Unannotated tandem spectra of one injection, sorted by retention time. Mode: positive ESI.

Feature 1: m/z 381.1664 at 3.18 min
BEGIN PEAKS
215.0822 ... 100
313.1186 ... 46
257.0927 ... 40
254.0816 ... 30
364.1408 ... 28
381.1669 ... 24
363.1557 ... 24
239.0813 ... 22
272.0921 ... 20
314.1026 ... 16
148.0760 ... 16
226.0869 ... 16
332.1134 ... 16
346.1295 ... 14
256.0973 ... 12
271.1089 ... 11
275.1035 ... 10
296.0918 ... 10
268.0981 ... 9
204.1023 ... 9
139.0392 ... 9
138.0551 ... 9
331.1294 ... 9
147.0683 ... 9
212.0713 ... 8
242.0817 ... 8
285.1239 ... 8
307.1286 ... 8
174.0553 ... 6
253.0986 ... 6
286.1076 ... 6
240.1019 ... 6
126.0552 ... 6
295.1083 ... 5
267.1139 ... 5
258.0765 ... 5
END PEAKS

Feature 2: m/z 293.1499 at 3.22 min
BEGIN PEAKS
293.1507 ... 100
275.1392 ... 15
130.0866 ... 13
261.1240 ... 8
136.0761 ... 7
231.1501 ... 7
275.1028 ... 5
243.1140 ... 3
206.1055 ... 3
276.1234 ... 3
247.1488 ... 3
124.0763 ... 2
152.0710 ... 2
233.1311 ... 2
248.1298 ... 2
138.0916 ... 2
261.0875 ... 2
146.0605 ... 2
173.0963 ... 2
187.1114 ... 2
249.1608 ... 2
247.1073 ... 1
85.0287 ... 1
276.0881 ... 1
265.1557 ... 1
111.0442 ... 1
145.1016 ... 1
91.0544 ... 1
147.0922 ... 1
97.0648 ... 1
83.0494 ... 1
217.0979 ... 1
159.1174 ... 1
258.1107 ... 1
154.0503 ... 1
109.0650 ... 1
END PEAKS

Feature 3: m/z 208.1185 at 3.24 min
BEGIN PEAKS
87.0443 ... 100
105.0549 ... 40
176.1073 ... 10
190.1230 ... 6
173.0813 ... 4
155.0706 ... 3
END PEAKS

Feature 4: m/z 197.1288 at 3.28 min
BEGIN PEAKS
165.1026 ... 100
197.1289 ... 76
137.1075 ... 16
121.0762 ... 9
95.0605 ... 6
END PEAKS

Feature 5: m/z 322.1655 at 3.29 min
BEGIN PEAKS
322.1656 ... 100
304.1554 ... 5
230.1542 ... 4
276.1600 ... 3
304.1195 ... 3
276.1241 ... 3
244.0977 ... 2
258.1501 ... 1
290.1042 ... 1
138.1279 ... 1
304.1913 ... 1
286.1443 ... 1
305.1488 ... 1
232.1336 ... 1
96.0809 ... 1
86.0603 ... 1
258.1138 ... 1
188.1076 ... 1
189.1032 ... 1
240.1387 ... 1
286.1090 ... 1
110.0602 ... 1
278.1754 ... 1
202.1235 ... 1
262.1451 ... 1
305.1135 ... 1
269.1028 ... 1
109.0649 ... 1
95.0492 ... 1
124.0761 ... 1
216.1036 ... 1
174.0921 ... 1
141.0549 ... 1
262.1094 ... 1
99.0440 ... 1
END PEAKS

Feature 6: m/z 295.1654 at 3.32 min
BEGIN PEAKS
295.1663 ... 100
277.1551 ... 33
277.1209 ... 9
134.0967 ... 9
136.0760 ... 8
263.1403 ... 8
245.1292 ... 7
200.1071 ... 5
249.1598 ... 4
217.1365 ... 4
232.1333 ... 4
245.0083 ... 3
124.0759 ... 3
249.1237 ... 3
232.0979 ... 3
278.1046 ... 3
189.0901 ... 2
278.1401 ... 2
161.0964 ... 2
259.1148 ... 2
250.1069 ... 2
231.0990 ... 2
133.1012 ... 2
263.1039 ... 2
259.1430 ... 2
188.1071 ... 2
159.1176 ... 2
234.1130 ... 2
235.1472 ... 2
231.1492 ... 2
157.1015 ... 2
171.0809 ... 2
202.1228 ... 2
143.0856 ... 1
175.1121 ... 1
91.0544 ... 1
END PEAKS

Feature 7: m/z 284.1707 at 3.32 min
BEGIN PEAKS
117.0548 ... 100
267.1442 ... 20
89.0599 ... 18
133.0861 ... 17
161.0812 ... 6
END PEAKS

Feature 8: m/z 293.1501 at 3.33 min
BEGIN PEAKS
293.1508 ... 100
275.1395 ... 34
130.0866 ... 21
136.0761 ... 9
261.1238 ... 8
161.1078 ... 6
243.1134 ... 5
257.1297 ... 5
158.0605 ... 4
247.1464 ... 4
248.1292 ... 3
276.1236 ... 3
275.1043 ... 3
124.0759 ... 3
229.1373 ... 3
146.0604 ... 3
233.1316 ... 3
99.0444 ... 2
91.0546 ... 2
85.0288 ... 2
138.0917 ... 2
230.1178 ... 2
188.1075 ... 1
249.1612 ... 1
95.0495 ... 1
216.1021 ... 1
145.1018 ... 1
152.0712 ... 1
159.1173 ... 1
83.0494 ... 1
147.0444 ... 1
258.1125 ... 1
234.1131 ... 1
131.0860 ... 1
119.0493 ... 1
93.0701 ... 1
END PEAKS

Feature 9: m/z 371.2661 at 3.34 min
BEGIN PEAKS
210.1493 ... 100
354.2395 ... 35
337.2129 ... 30
182.1544 ... 25
227.1760 ... 22
371.2658 ... 21
244.2025 ... 19
128.0709 ... 17
100.1123 ... 14
209.1655 ... 10
111.0444 ... 9
336.2284 ... 8
228.1597 ... 7
100.0759 ... 6
140.0709 ... 6
336.1119 ... 3
354.1184 ... 3
END PEAKS

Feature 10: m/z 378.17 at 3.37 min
BEGIN PEAKS
280.1910 ... 100
378.1658 ... 18
112.0759 ... 7
152.1072 ... 3
END PEAKS

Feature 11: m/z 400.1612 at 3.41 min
BEGIN PEAKS
365.1243 ... 100
383.1347 ... 69
319.1180 ... 68
347.1129 ... 64
400.1562 ... 46
337.1291 ... 46
273.1126 ... 37
301.1073 ... 36
347.1501 ... 35
329.1022 ... 31
301.1438 ... 28
111.0441 ... 27
365.0862 ... 26
127.0393 ... 26
259.0963 ... 25
305.1026 ... 23
155.0342 ... 23
172.0610 ... 23
99.0444 ... 22
287.0921 ... 22
365.1609 ... 22
329.1389 ... 21
215.1065 ... 20
382.1502 ... 20
87.0442 ... 19
319.1542 ... 19
255.1018 ... 19
231.1024 ... 19
291.1231 ... 18
189.0915 ... 16
323.1143 ... 16
257.1178 ... 16
277.1072 ... 16
201.0916 ... 16
241.0869 ... 16
109.0648 ... 16
END PEAKS

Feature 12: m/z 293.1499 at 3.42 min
BEGIN PEAKS
293.1501 ... 100
275.1393 ... 67
233.1294 ... 7
247.1452 ... 7
229.1347 ... 6
261.1237 ... 5
276.1222 ... 3
163.0898 ... 3
234.1122 ... 3
257.1300 ... 3
248.1287 ... 2
162.0917 ... 2
END PEAKS

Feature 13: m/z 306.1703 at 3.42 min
BEGIN PEAKS
306.1706 ... 100
274.1450 ... 13
288.1601 ... 10
158.0816 ... 6
96.0809 ... 6
256.1345 ... 5
228.1386 ... 4
260.1653 ... 4
288.1247 ... 4
228.1032 ... 2
253.1080 ... 2
271.1169 ... 2
271.0832 ... 2
193.0855 ... 1
225.0766 ... 1
211.0599 ... 1
222.1494 ... 1
289.1209 ... 1
119.0859 ... 1
105.0700 ... 1
123.0804 ... 1
113.0600 ... 1
253.0709 ... 1
243.0866 ... 1
239.0917 ... 1
93.0702 ... 1
147.0810 ... 1
205.0865 ... 1
173.0601 ... 1
225.1135 ... 1
288.1956 ... 1
84.0810 ... 1
139.0756 ... 1
207.1020 ... 1
95.0493 ... 1
107.0858 ... 1
END PEAKS

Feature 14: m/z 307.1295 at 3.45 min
BEGIN PEAKS
130.0501 ... 100
136.0760 ... 98
307.1305 ... 43
202.0866 ... 40
84.0447 ... 20
275.1402 ... 20
289.1186 ... 13
247.1086 ... 13
289.1555 ... 12
172.0607 ... 11
119.0493 ... 8
261.1236 ... 7
275.1048 ... 6
91.0545 ... 4
201.1057 ... 4
248.0925 ... 4
257.1295 ... 4
247.1470 ... 4
END PEAKS

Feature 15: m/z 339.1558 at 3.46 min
BEGIN PEAKS
136.0760 ... 100
130.0502 ... 90
339.1562 ... 49
307.1292 ... 38
202.0865 ... 31
322.1376 ... 21
321.1438 ... 16
84.0447 ... 14
172.0608 ... 13
289.1187 ... 12
247.1078 ... 9
261.1227 ... 8
303.1301 ... 7
279.1342 ... 7
119.0494 ... 6
321.1027 ... 5
173.0964 ... 5
275.1323 ... 5
304.1195 ... 5
265.1195 ... 5
187.1118 ... 5
248.0920 ... 5
215.1062 ... 4
124.0759 ... 4
109.0650 ... 4
159.0809 ... 4
293.1476 ... 4
189.0906 ... 4
91.0543 ... 4
276.1238 ... 4
275.0963 ... 4
157.1014 ... 4
321.1826 ... 4
294.1328 ... 4
262.1066 ... 3
163.0755 ... 3
END PEAKS

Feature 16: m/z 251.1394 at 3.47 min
BEGIN PEAKS
105.0701 ... 100
120.0810 ... 78
122.0966 ... 59
234.1129 ... 52
251.1399 ... 43
84.0446 ... 18
205.1350 ... 10
130.0500 ... 7
104.0709 ... 4
233.1320 ... 4
END PEAKS

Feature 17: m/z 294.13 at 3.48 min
BEGIN PEAKS
276.1227 ... 100
294.1336 ... 74
230.1180 ... 20
248.1278 ... 12
262.1071 ... 11
138.1280 ... 6
258.1123 ... 5
276.1954 ... 4
216.1023 ... 4
202.1229 ... 3
END PEAKS

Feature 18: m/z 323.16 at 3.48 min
BEGIN PEAKS
323.1610 ... 100
305.1494 ... 49
273.1237 ... 44
305.1120 ... 12
100.0758 ... 12
291.1334 ... 11
237.1236 ... 10
117.1025 ... 9
287.1391 ... 8
245.1283 ... 7
291.0980 ... 7
277.1155 ... 6
101.0791 ... 6
306.1341 ... 5
121.0650 ... 5
173.0957 ... 4
221.0939 ... 4
145.1015 ... 4
118.1060 ... 4
288.1233 ... 4
261.1601 ... 4
259.1008 ... 4
157.1015 ... 4
190.0864 ... 4
260.1285 ... 4
277.1531 ... 4
263.1368 ... 4
205.0999 ... 4
189.0904 ... 4
263.1013 ... 4
124.0759 ... 4
278.1396 ... 3
136.0763 ... 3
185.0949 ... 3
119.0857 ... 3
159.1173 ... 3
END PEAKS

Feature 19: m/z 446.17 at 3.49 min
BEGIN PEAKS
411.1293 ... 100
393.1158 ... 87
365.1239 ... 75
347.1133 ... 56
446.1730 ... 53
383.1339 ... 44
333.0976 ... 39
375.1059 ... 39
301.1073 ... 38
351.1080 ... 36
305.1024 ... 33
319.1180 ... 32
287.0924 ... 30
259.0959 ... 30
397.1104 ... 29
393.1566 ... 28
329.1023 ... 28
414.1665 ... 28
315.1233 ... 27
375.1461 ... 26
379.1006 ... 26
329.1409 ... 26
243.1024 ... 26
429.1395 ... 25
303.1233 ... 25
245.0813 ... 24
257.1174 ... 23
215.1078 ... 23
277.1071 ... 23
231.1028 ... 22
229.0865 ... 22
175.0759 ... 22
205.0866 ... 21
217.0858 ... 21
337.1289 ... 21
337.0916 ... 21
END PEAKS

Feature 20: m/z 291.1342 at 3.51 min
BEGIN PEAKS
144.0811 ... 100
291.1344 ... 32
273.1234 ... 4
132.0826 ... 4
246.1127 ... 4
160.0609 ... 3
END PEAKS

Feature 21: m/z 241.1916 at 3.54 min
BEGIN PEAKS
241.1917 ... 100
223.1812 ... 67
205.1705 ... 21
95.0606 ... 14
179.1548 ... 3
135.0808 ... 2
177.0914 ... 2
209.0639 ... 2
163.0755 ... 2
181.0852 ... 2
195.1017 ... 2
END PEAKS

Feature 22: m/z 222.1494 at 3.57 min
BEGIN PEAKS
222.1495 ... 100
150.0917 ... 23
204.1388 ... 20
108.0810 ... 13
179.1067 ... 7
122.0967 ... 6
176.1437 ... 5
99.0442 ... 5
194.1181 ... 5
106.0654 ... 5
194.1541 ... 4
204.1019 ... 4
136.0759 ... 3
176.1073 ... 3
190.1228 ... 3
190.0864 ... 3
205.1231 ... 2
110.0967 ... 2
80.0498 ... 2
105.0701 ... 2
107.0858 ... 2
108.0447 ... 2
124.1123 ... 2
79.0546 ... 2
133.0651 ... 2
97.0287 ... 1
162.0912 ... 1
82.0654 ... 1
161.0965 ... 1
81.0702 ... 1
137.0966 ... 1
148.1123 ... 1
172.0871 ... 1
132.0809 ... 1
177.1271 ... 1
162.1276 ... 1
END PEAKS

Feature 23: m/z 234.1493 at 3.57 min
BEGIN PEAKS
234.1495 ... 100
188.9873 ... 33
129.0549 ... 5
188.1436 ... 3
216.1393 ... 3
190.0865 ... 2
167.0707 ... 2
139.0755 ... 2
202.0867 ... 2
157.0500 ... 2
216.1031 ... 1
154.0183 ... 1
100.0510 ... 1
175.0607 ... 1
199.0972 ... 1
216.1745 ... 1
174.0913 ... 1
END PEAKS

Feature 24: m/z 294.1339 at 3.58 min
BEGIN PEAKS
276.1230 ... 100
294.1336 ... 79
230.1181 ... 19
248.1284 ... 11
155.1070 ... 5
241.1436 ... 3
258.1119 ... 3
216.1023 ... 3
END PEAKS

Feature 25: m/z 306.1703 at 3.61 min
BEGIN PEAKS
306.1704 ... 100
274.1443 ... 15
288.1599 ... 14
96.0809 ... 8
256.1337 ... 8
274.1083 ... 7
228.1392 ... 5
274.0354 ... 4
260.1661 ... 4
288.1248 ... 3
262.1803 ... 2
205.0862 ... 2
271.1170 ... 2
214.0871 ... 2
119.0862 ... 2
253.1071 ... 2
270.1501 ... 1
228.1044 ... 1
177.0913 ... 1
271.0819 ... 1
246.1506 ... 1
173.0598 ... 1
288.1959 ... 1
211.0957 ... 1
143.0854 ... 1
207.1011 ... 1
225.0759 ... 1
246.1102 ... 1
85.0649 ... 1
260.1301 ... 1
109.0650 ... 1
257.1017 ... 1
288.0893 ... 1
193.0860 ... 1
143.0706 ... 1
273.1361 ... 1
END PEAKS

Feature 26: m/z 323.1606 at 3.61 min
BEGIN PEAKS
323.1610 ... 100
273.1237 ... 46
305.1495 ... 43
291.1343 ... 17
305.1115 ... 12
287.1377 ... 10
245.1290 ... 9
291.0982 ... 9
246.1133 ... 7
306.1345 ... 7
279.1706 ... 7
274.1081 ... 6
138.0917 ... 6
306.0975 ... 6
292.0819 ... 5
221.0942 ... 5
107.0493 ... 5
260.0926 ... 5
277.1141 ... 5
278.1019 ... 4
259.1005 ... 4
277.1480 ... 4
202.1239 ... 4
246.0773 ... 4
217.1543 ... 4
189.0901 ... 4
228.0659 ... 4
263.1069 ... 4
173.0965 ... 4
95.0494 ... 3
259.1366 ... 3
157.1011 ... 3
263.1393 ... 3
121.0649 ... 3
159.0812 ... 3
124.0762 ... 3
END PEAKS

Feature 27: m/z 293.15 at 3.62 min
BEGIN PEAKS
293.1508 ... 100
275.1395 ... 24
248.1283 ... 12
261.1242 ... 9
247.1467 ... 7
145.0864 ... 6
243.1134 ... 6
131.0706 ... 5
138.0913 ... 5
276.1230 ... 5
202.1235 ... 4
275.1031 ... 3
124.0759 ... 3
233.1317 ... 3
275.1753 ... 3
159.1172 ... 3
204.1393 ... 3
230.1185 ... 3
220.0977 ... 3
159.0811 ... 3
173.0957 ... 2
216.1035 ... 2
145.1003 ... 2
187.1107 ... 2
120.0812 ... 2
247.1070 ... 2
136.0761 ... 2
133.1014 ... 2
261.1607 ... 2
190.1235 ... 2
123.0805 ... 2
258.1133 ... 2
265.1555 ... 2
119.0858 ... 2
110.0601 ... 2
91.0544 ... 2
END PEAKS

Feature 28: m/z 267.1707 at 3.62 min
BEGIN PEAKS
267.1705 ... 100
111.0442 ... 40
231.1498 ... 37
129.0548 ... 36
143.0705 ... 35
249.1599 ... 25
139.0392 ... 20
101.0599 ... 20
125.0599 ... 14
185.0812 ... 12
75.0444 ... 12
171.0656 ... 8
203.1550 ... 8
83.0494 ... 8
99.0442 ... 8
89.0599 ... 7
141.0548 ... 7
115.0756 ... 6
153.0549 ... 5
119.0705 ... 5
249.1253 ... 5
95.0494 ... 4
81.0338 ... 4
85.0650 ... 4
175.0969 ... 4
113.0598 ... 3
157.0863 ... 3
235.1110 ... 3
159.0656 ... 3
85.0287 ... 3
250.1073 ... 3
161.0962 ... 2
222.1127 ... 2
133.0865 ... 2
189.0903 ... 2
180.1020 ... 2
END PEAKS

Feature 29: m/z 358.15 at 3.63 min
BEGIN PEAKS
323.1135 ... 100
341.1251 ... 79
277.1077 ... 54
305.1026 ... 53
295.1181 ... 42
305.1388 ... 39
323.1497 ... 37
123.1044 ... 34
259.0967 ... 33
100.1123 ... 31
189.0919 ... 31
217.0868 ... 29
231.1024 ... 27
263.0925 ... 25
203.0705 ... 23
100.0759 ... 22
175.0752 ... 21
130.0865 ... 20
249.1126 ... 20
340.1406 ... 20
308.1136 ... 19
235.0974 ... 19
243.1021 ... 18
148.1124 ... 18
326.1205 ... 18
287.1284 ... 18
326.1769 ... 17
277.1444 ... 17
187.1120 ... 17
177.0913 ... 17
203.1063 ... 17
259.1332 ... 16
219.1016 ... 15
215.1066 ... 15
245.0808 ... 15
280.1197 ... 15
END PEAKS

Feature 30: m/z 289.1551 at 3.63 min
BEGIN PEAKS
257.1289 ... 100
289.1567 ... 38
229.1344 ... 10
176.0921 ... 9
86.0966 ... 5
144.0658 ... 3
END PEAKS

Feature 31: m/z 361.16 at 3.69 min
BEGIN PEAKS
138.0553 ... 100
144.0659 ... 22
168.0659 ... 17
176.0922 ... 14
126.0552 ... 13
116.0709 ... 9
186.0765 ... 8
96.0446 ... 5
98.0603 ... 5
104.0708 ... 4
END PEAKS

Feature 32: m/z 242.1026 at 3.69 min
BEGIN PEAKS
182.0816 ... 100
210.0766 ... 79
108.0446 ... 47
150.0554 ... 21
242.0988 ... 12
224.1845 ... 9
196.1697 ... 7
224.0917 ... 7
136.0759 ... 6
196.0971 ... 6
122.0602 ... 5
140.0711 ... 4
164.0704 ... 4
168.0655 ... 4
112.1123 ... 4
154.0866 ... 4
178.0505 ... 4
124.0758 ... 3
END PEAKS

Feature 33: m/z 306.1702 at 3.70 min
BEGIN PEAKS
306.1705 ... 100
274.1451 ... 17
288.1599 ... 14
96.0810 ... 10
256.1342 ... 9
228.1391 ... 7
260.1654 ... 4
214.0871 ... 2
288.1251 ... 2
205.0870 ... 2
83.0495 ... 2
119.0860 ... 2
274.1089 ... 2
271.1172 ... 2
239.0901 ... 2
253.1075 ... 1
173.0602 ... 1
177.0909 ... 1
193.0855 ... 1
191.0709 ... 1
221.0815 ... 1
175.0754 ... 1
156.0660 ... 1
86.0605 ... 1
127.0757 ... 1
228.1046 ... 1
211.0955 ... 1
207.1012 ... 1
147.0814 ... 1
143.0861 ... 1
179.0708 ... 1
288.1945 ... 1
271.0862 ... 1
138.0553 ... 1
93.0701 ... 1
273.1364 ... 1
END PEAKS

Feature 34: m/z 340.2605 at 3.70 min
BEGIN PEAKS
322.2494 ... 100
340.2602 ... 88
209.1653 ... 54
114.0916 ... 25
96.0809 ... 24
227.1759 ... 23
113.1075 ... 12
226.1919 ... 7
END PEAKS

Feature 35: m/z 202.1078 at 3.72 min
BEGIN PEAKS
142.0866 ... 100
160.0972 ... 66
170.0815 ... 32
128.0708 ... 27
107.0858 ... 20
100.0395 ... 19
96.0446 ... 14
114.0552 ... 14
100.0759 ... 12
202.1076 ... 11
156.0659 ... 10
142.0504 ... 5
124.1123 ... 5
152.1073 ... 4
111.0443 ... 4
143.0705 ... 3
135.0807 ... 3
END PEAKS

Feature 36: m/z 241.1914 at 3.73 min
BEGIN PEAKS
241.1916 ... 100
223.1812 ... 67
205.1705 ... 14
95.0606 ... 11
195.1021 ... 2
163.0757 ... 2
135.0808 ... 2
END PEAKS

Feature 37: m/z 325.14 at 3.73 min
BEGIN PEAKS
191.0820 ... 100
307.1288 ... 48
325.1393 ... 40
102.0916 ... 34
265.9816 ... 24
223.9712 ... 16
81.0339 ... 14
307.1646 ... 12
293.1141 ... 12
293.1506 ... 9
308.1137 ... 8
279.8875 ... 7
99.0443 ... 7
275.1036 ... 7
279.1707 ... 7
289.1129 ... 5
275.1391 ... 5
279.1313 ... 5
173.0964 ... 5
124.0759 ... 5
222.1371 ... 5
175.0874 ... 5
261.1151 ... 4
308.1509 ... 4
265.1177 ... 4
180.1265 ... 4
289.1503 ... 4
159.0808 ... 4
243.1015 ... 4
262.1070 ... 4
215.1044 ... 4
201.0909 ... 4
143.0732 ... 3
95.0495 ... 3
117.0553 ... 3
145.1017 ... 3
END PEAKS

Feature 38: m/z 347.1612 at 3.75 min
BEGIN PEAKS
315.1341 ... 100
347.1620 ... 36
241.0976 ... 20
242.1053 ... 6
283.1080 ... 6
287.1392 ... 4
255.1137 ... 4
END PEAKS

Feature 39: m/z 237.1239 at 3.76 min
BEGIN PEAKS
120.0811 ... 100
237.1246 ... 89
180.1023 ... 53
192.1023 ... 33
164.1075 ... 31
177.1030 ... 28
205.0978 ... 16
191.0344 ... 15
109.0650 ... 11
163.0755 ... 9
205.1340 ... 9
219.1516 ... 8
135.0808 ... 8
219.1164 ... 8
121.0652 ... 7
160.0683 ... 6
131.0857 ... 6
95.0859 ... 5
107.0858 ... 5
177.0908 ... 5
191.1045 ... 5
145.1015 ... 5
149.0969 ... 5
177.0548 ... 5
219.0665 ... 5
91.0544 ... 5
124.0762 ... 5
220.0974 ... 5
93.0701 ... 5
119.0858 ... 5
123.0808 ... 5
191.0691 ... 5
159.0812 ... 4
140.0710 ... 4
173.0964 ... 4
163.1120 ... 4
END PEAKS

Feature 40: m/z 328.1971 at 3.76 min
BEGIN PEAKS
117.0548 ... 100
89.0599 ... 27
133.0861 ... 17
311.1708 ... 16
161.0812 ... 8
177.1125 ... 6
87.0443 ... 3
END PEAKS

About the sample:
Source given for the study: environmental samples
Acquired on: Q Exactive
Material: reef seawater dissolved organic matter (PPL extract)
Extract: solid-phase extraction (PPL)
Setting: coral reef, Moorea
Dataset: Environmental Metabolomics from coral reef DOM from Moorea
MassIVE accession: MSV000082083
